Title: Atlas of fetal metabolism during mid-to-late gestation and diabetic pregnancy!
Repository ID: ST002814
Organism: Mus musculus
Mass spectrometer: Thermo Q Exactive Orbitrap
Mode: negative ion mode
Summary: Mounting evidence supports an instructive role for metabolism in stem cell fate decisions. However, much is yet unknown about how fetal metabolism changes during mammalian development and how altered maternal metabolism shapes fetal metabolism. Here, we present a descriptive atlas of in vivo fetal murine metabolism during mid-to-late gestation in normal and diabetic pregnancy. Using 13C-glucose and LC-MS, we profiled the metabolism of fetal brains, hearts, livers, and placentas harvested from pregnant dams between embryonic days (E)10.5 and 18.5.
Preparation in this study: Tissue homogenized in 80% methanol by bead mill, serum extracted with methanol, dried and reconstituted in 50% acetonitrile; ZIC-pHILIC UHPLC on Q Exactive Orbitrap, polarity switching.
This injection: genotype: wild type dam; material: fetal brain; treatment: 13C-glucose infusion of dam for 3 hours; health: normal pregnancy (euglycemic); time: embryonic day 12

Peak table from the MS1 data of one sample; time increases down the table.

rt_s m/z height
349 342.1326 1.6e4
349 240.0535 1.5e4
349 202.0707 1.4e4
349 246.1083 1.4e4
352 254.0328 2.6e5
352 212.0219 2.0e5
352 131.0445 1.3e5
352 88.0388 1.2e5
352 189.0026 1.2e5
352 114.0675 1.1e5
352 187.1072 9.4e4
352 179.0335 9.2e4
352 183.0294 7.6e4
352 128.0085 7.0e4
352 235.9523 6.0e4
352 114.0499 5.1e4
352 114.0402 4.7e4
352 194.9044 4.3e4
352 127.9973 4.2e4
352 215.0911 4.1e4
352 390.9795 3.8e4
352 305.0100 3.6e4
352 234.0605 3.5e4
352 154.0468 3.1e4
352 222.0427 2.9e4
352 242.1021 2.5e4
352 177.0391 2.5e4
352 208.9333 2.3e4
352 201.0864 2.2e4
352 414.1501 2.1e4
352 283.0771 2.1e4
352 95.0035 2.0e4
352 172.0450 2.0e4
352 112.0387 1.7e4
352 310.1284 1.7e4
355 132.0286 2.2e5
355 254.0142 1.4e5
355 300.0381 1.0e5
355 272.0600 7.5e4
355 242.0397 7.5e4
355 413.1345 6.2e4
355 292.0461 5.2e4
355 473.1187 4.7e4
355 200.0220 4.5e4
355 372.0919 3.9e4
355 336.8969 3.7e4
355 481.1508 3.6e4
355 218.0211 3.1e4
355 317.1103 2.9e4
355 115.0514 2.8e4
355 308.0116 2.8e4
355 148.0316 2.7e4
355 444.0284 2.5e4
355 174.9531 2.4e4
355 339.0924 2.4e4
355 252.0171 2.0e4
355 210.0424 1.9e4
355 228.9924 1.8e4
355 180.1290 1.6e4
355 170.9919 1.5e4
355 138.9859 1.4e4
355 256.0484 1.4e4
358 391.1528 2.5e5
358 383.1210 2.2e5
358 354.0302 2.0e5
358 114.0412 1.1e5
358 166.0164 1.1e5
358 277.0851 9.0e4
358 114.0693 7.4e4
358 114.0863 7.2e4
358 114.0505 6.7e4
358 336.0589 4.5e4
358 182.9956 4.4e4
358 405.1024 4.0e4
358 309.0985 3.3e4
358 399.0950 2.5e4
358 216.0862 2.4e4
358 406.9005 2.3e4
358 163.0384 2.3e4
358 244.1177 2.2e4
358 223.0711 2.1e4
358 569.1870 1.8e4
358 369.1130 1.8e4
361 334.9900 2.3e5
361 547.2052 2.1e5
361 252.1077 1.5e5
361 316.9793 1.2e5
361 229.0468 1.1e5
361 135.0219 9.9e4
361 167.0115 9.4e4
361 348.0855 8.8e4
361 114.0218 7.0e4
361 282.0832 6.5e4
361 333.9937 6.0e4
361 114.0592 5.0e4
361 252.0647 3.9e4
361 162.0391 3.8e4
361 333.0109 2.7e4
361 411.0878 2.7e4
361 155.0194 2.7e4
361 255.0348 2.3e4
361 232.0925 2.0e4
361 178.0529 1.8e4
364 138.0382 2.3e5
364 211.0379 1.2e5
364 137.0349 1.1e5
364 338.0024 9.1e4
364 96.9758 8.5e4
364 135.0433 8.1e4
364 159.0759 6.8e4
364 363.1522 5.3e4
364 137.9850 5.0e4
364 550.2155 4.9e4
364 205.0701 3.7e4
364 203.0912 3.4e4
364 369.0975 2.7e4
364 174.0757 2.6e4
364 175.0230 2.1e4
364 287.0967 1.9e4
364 273.0273 1.8e4
364 74.9922 1.5e4
367 341.1701 2.1e5
367 273.0993 2.0e5
367 362.1011 1.5e5
367 159.0395 8.5e4
367 220.0813 7.5e4
367 274.6043 4.5e4
367 155.9922 4.4e4
367 160.0598 4.4e4
367 157.0128 4.2e4
367 175.0710 3.8e4
367 339.1906 3.6e4
367 166.0329 3.5e4
367 141.0653 3.4e4
367 356.0641 3.3e4
367 160.0233 2.9e4
367 224.0552 2.8e4
367 431.1685 2.8e4
367 325.1423 2.7e4
367 88.0024 2.6e4
367 130.0131 2.5e4
367 166.0297 2.4e4
367 552.2564 2.1e4
367 286.9966 1.9e4
367 238.0490 1.5e4
370 245.1130 1.4e5
370 236.0763 1.1e5
370 206.0291 7.3e4
370 355.0504 3.9e4
370 135.0489 3.8e4
370 502.2748 3.6e4
370 290.0600 3.4e4
370 193.0339 3.4e4
370 199.1073 2.8e4
370 94.9914 2.8e4
370 290.0676 2.3e4
370 334.0796 2.1e4
370 162.9680 2.0e4
370 126.0292 1.9e4
370 347.0568 1.9e4
370 154.0130 1.5e4
374 262.1285 2.1e5
374 264.0885 2.1e5
374 99.0435 2.0e5
374 135.0691 1.9e5
374 141.0152 1.4e5
374 185.0052 1.1e5
374 182.9876 1.0e5
374 225.0366 7.3e4
374 294.0867 6.4e4
374 263.0920 5.4e4
374 224.9979 3.4e4
374 222.0597 3.0e4
374 365.1911 2.9e4
374 163.0003 2.7e4
374 195.0735 2.6e4
374 304.1003 2.4e4
374 163.0450 2.3e4
374 139.0359 1.9e4
374 97.0254 1.9e4
374 344.1311 1.8e4
374 161.0552 1.6e4
374 195.0496 1.3e4
377 73.0279 2.0e5
377 160.0962 1.3e5
377 203.1023 1.2e5
377 327.1579 9.9e4
377 383.2017 9.8e4
377 182.9550 9.3e4
377 178.1070 8.2e4
377 309.0449 7.8e4
377 83.0122 7.5e4
377 356.1183 7.2e4
377 544.3061 6.1e4
377 381.2224 5.7e4
377 204.0864 5.1e4
377 542.3266 5.0e4
377 206.1018 4.4e4
377 191.0546 2.7e4
377 334.1969 2.3e4
377 94.9543 2.1e4
377 256.0847 1.5e4
380 197.0206 2.5e5
380 173.0804 2.1e5
380 293.0478 1.8e5
380 345.1021 1.4e5
380 182.8963 7.9e4
380 157.0099 5.6e4
380 190.0130 5.4e4
380 259.0422 4.2e4
380 116.9268 4.1e4
380 326.0712 3.9e4
380 101.0337 2.8e4
380 219.0108 2.1e4
383 372.1132 2.4e5
383 303.0569 2.4e5
383 135.0335 2.2e5
383 116.0337 1.7e5
383 296.1336 1.3e5
383 315.0917 1.1e5
383 307.0465 7.9e4
383 135.0498 7.8e4
383 313.0218 5.6e4
383 353.0879 4.4e4
383 346.1161 4.0e4
383 293.0672 3.3e4
383 322.0807 3.0e4
383 400.1075 2.6e4
383 380.0989 1.7e4
386 135.0122 2.1e5
386 323.0775 1.3e5
386 142.9156 9.2e4
386 140.9176 8.7e4
386 309.0620 8.0e4
386 135.0174 8.0e4
386 135.0392 6.6e4
386 299.0606 5.6e4
386 406.1270 3.1e4
386 256.0581 3.0e4
386 144.1014 1.9e4
389 308.9938 1.9e5
389 134.8930 1.6e5
389 216.9526 1.5e5
389 192.9869 1.2e5
389 178.0705 8.2e4
389 135.0367 6.1e4
389 205.0363 5.7e4
389 194.0938 4.1e4
389 292.0663 3.9e4
389 194.9838 3.5e4
389 182.9443 2.9e4
389 209.0688 2.8e4
389 211.0822 2.6e4
389 227.1023 2.4e4
393 80.9152 2.2e5
393 272.9427 2.2e5
393 239.0023 2.1e5
393 270.9448 2.0e5
393 334.9899 2.0e5
393 78.9173 1.9e5
393 174.0392 1.7e5
393 316.0022 1.6e5
393 214.9546 1.5e5
393 318.0001 1.4e5
393 316.9793 1.2e5
393 226.0376 1.2e5
393 96.9576 9.5e4
393 335.0411 8.3e4
393 258.9812 7.4e4
393 254.0321 7.3e4
393 282.1183 7.2e4
393 260.9790 7.0e4
393 200.0548 6.9e4
393 238.0059 6.0e4
393 201.0753 5.7e4
393 96.9710 5.7e4
393 96.9648 5.5e4
393 134.8634 5.3e4
393 333.9936 4.9e4
393 127.0244 4.7e4
393 96.9424 4.3e4
393 298.0221 4.3e4
393 307.0656 4.3e4
393 159.5408 3.8e4
393 336.9874 3.7e4
393 98.9541 3.6e4
393 359.0465 3.5e4
393 411.0804 3.5e4
393 94.9914 3.2e4
393 72.9915 3.1e4
393 138.8738 3.0e4
393 428.1024 2.9e4
393 136.8613 2.4e4
393 136.8759 2.3e4
393 129.0012 2.3e4
393 252.0532 2.2e4
393 190.9888 2.0e4
393 194.9952 1.5e4
396 164.8345 2.2e5
396 208.9845 2.1e5
396 92.9264 2.1e5
396 189.0026 1.8e5
396 94.9234 1.7e5
396 330.9173 1.7e5
396 312.9069 1.1e5
396 96.9784 1.1e5
396 96.9935 8.7e4
396 304.0145 8.0e4
396 196.0635 7.7e4
396 130.9556 7.7e4
396 332.9143 7.0e4
396 210.9814 6.7e4
396 139.9829 6.6e4
396 170.8317 6.1e4
396 218.9395 5.4e4
396 347.1013 4.8e4
396 152.8819 4.6e4
396 168.8347 4.6e4
396 221.0513 4.5e4
396 220.9363 4.4e4
396 150.8849 4.2e4
396 285.5352 3.7e4
396 74.9603 3.6e4
396 96.9205 3.4e4
396 98.9912 3.2e4
396 417.1778 2.9e4
396 289.0683 2.6e4
396 96.9828 2.5e4
396 336.8968 2.4e4
399 226.0111 2.2e5
399 252.8828 2.2e5
399 286.9107 2.1e5
399 254.8808 2.1e5
399 572.0772 1.7e5
399 325.0932 1.1e5
399 214.9950 9.3e4
399 132.8662 7.6e4
399 228.0077 7.2e4
399 306.0116 5.9e4
399 317.1074 4.2e4
399 269.0134 4.1e4
399 203.0546 4.1e4
399 232.9233 4.0e4
399 332.8578 3.8e4
399 357.9496 3.5e4
399 216.9920 3.4e4
399 172.8286 3.3e4
399 311.9106 3.3e4
399 348.0856 3.3e4
399 134.9879 2.9e4
399 212.9268 2.7e4
399 357.0658 2.3e4
402 299.9913 1.9e5
402 262.9947 1.5e5
402 260.9967 1.5e5
402 346.0059 1.3e5
402 133.0505 1.2e5
402 326.0633 1.0e5
402 280.1025 9.7e4
402 288.9078 8.0e4
402 418.1104 7.4e4
402 294.9920 7.1e4
402 250.0920 6.7e4
402 180.9895 6.7e4
402 364.9831 6.6e4
402 390.9796 6.5e4
402 423.9831 5.6e4
402 453.1199 5.2e4
402 262.0730 5.2e4
402 332.0737 4.7e4
402 358.1242 4.2e4
402 132.0649 3.7e4
402 210.9888 3.4e4
402 288.9916 3.2e4
402 372.9690 3.2e4
402 345.0096 3.0e4
402 370.0130 2.9e4
402 259.0580 2.8e4
402 226.9369 2.7e4
402 196.0383 2.6e4
402 148.0316 2.2e4
402 251.0954 2.2e4
405 161.0075 2.2e5
405 144.0047 2.1e5
405 223.0671 1.3e5
405 290.0870 1.1e5
405 228.0266 1.1e5
405 176.0549 9.6e4
405 263.0873 8.1e4
405 201.8004 8.0e4
405 118.0349 7.2e4
405 301.9882 7.1e4
405 271.9765 6.9e4
405 273.9744 6.7e4
405 182.8987 6.5e4
405 383.0449 6.4e4
405 257.8180 5.8e4
405 255.8210 5.8e4
405 225.0640 5.0e4
405 285.0440 4.6e4
